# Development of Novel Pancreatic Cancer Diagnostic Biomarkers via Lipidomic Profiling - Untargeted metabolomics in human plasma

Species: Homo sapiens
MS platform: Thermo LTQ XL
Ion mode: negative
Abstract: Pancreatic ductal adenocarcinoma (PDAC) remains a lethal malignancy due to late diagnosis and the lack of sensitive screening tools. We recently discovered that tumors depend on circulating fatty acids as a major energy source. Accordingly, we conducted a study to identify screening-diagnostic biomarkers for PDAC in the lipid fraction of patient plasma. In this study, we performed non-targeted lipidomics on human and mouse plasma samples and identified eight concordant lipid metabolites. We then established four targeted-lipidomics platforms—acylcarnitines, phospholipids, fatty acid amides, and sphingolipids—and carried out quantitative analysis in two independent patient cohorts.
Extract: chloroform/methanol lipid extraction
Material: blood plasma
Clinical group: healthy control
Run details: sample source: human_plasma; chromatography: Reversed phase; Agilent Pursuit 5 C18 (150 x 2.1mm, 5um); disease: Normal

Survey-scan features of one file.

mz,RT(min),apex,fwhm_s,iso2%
103.0,6.08,2.6e4,14,-
181.0,6.12,7.2e4,17,-
729.6,6.12,5.7e4,6,-
249.0,6.12,5.1e4,14,-
709.6,6.14,2.3e4,6,-
787.5,6.17,1.9e4,5,-
719.5,6.19,2.7e5,6,11
145.8,6.22,1.4e4,13,-
653.6,6.23,7.6e4,6,-
745.5,6.32,2.5e5,7,12
813.5,6.32,1.4e4,6,-
554.5,6.39,3.2e4,5,-
229.2,6.44,1.6e4,26,-
215.2,6.44,1.4e4,4,-
113.0,6.45,3.8e5,50,-
249.0,6.45,5.5e4,17,-
157.0,6.45,2.0e4,18,-
316.9,6.45,1.8e4,9,-
130.0,6.46,1.3e4,4,-
580.5,6.53,2.0e4,5,-
733.5,6.54,6.0e4,8,-
774.5,6.55,4.6e4,8,-
215.2,6.62,1.1e4,7,-
800.5,6.63,3.7e4,5,-
111.0,6.68,1.7e4,13,-
824.5,6.72,1.6e5,8,-
155.0,6.72,3.8e4,43,-
233.2,6.72,1.3e4,56,-
251.1,6.72,1.3e4,5,-
129.0,6.73,2.3e4,14,-
250.1,6.80,7.6e4,24,-
826.6,6.81,6.0e4,6,-
800.5,6.81,4.2e4,8,-
239.1,6.81,1.7e4,44,-
115.2,6.81,1.2e4,14,-
115.2,6.91,1.4e4,35,-
747.6,6.92,4.3e5,8,10
737.5,6.92,1.1e4,5,-
145.8,6.92,1.1e4,12,-
750.5,7.00,2.0e4,6,-
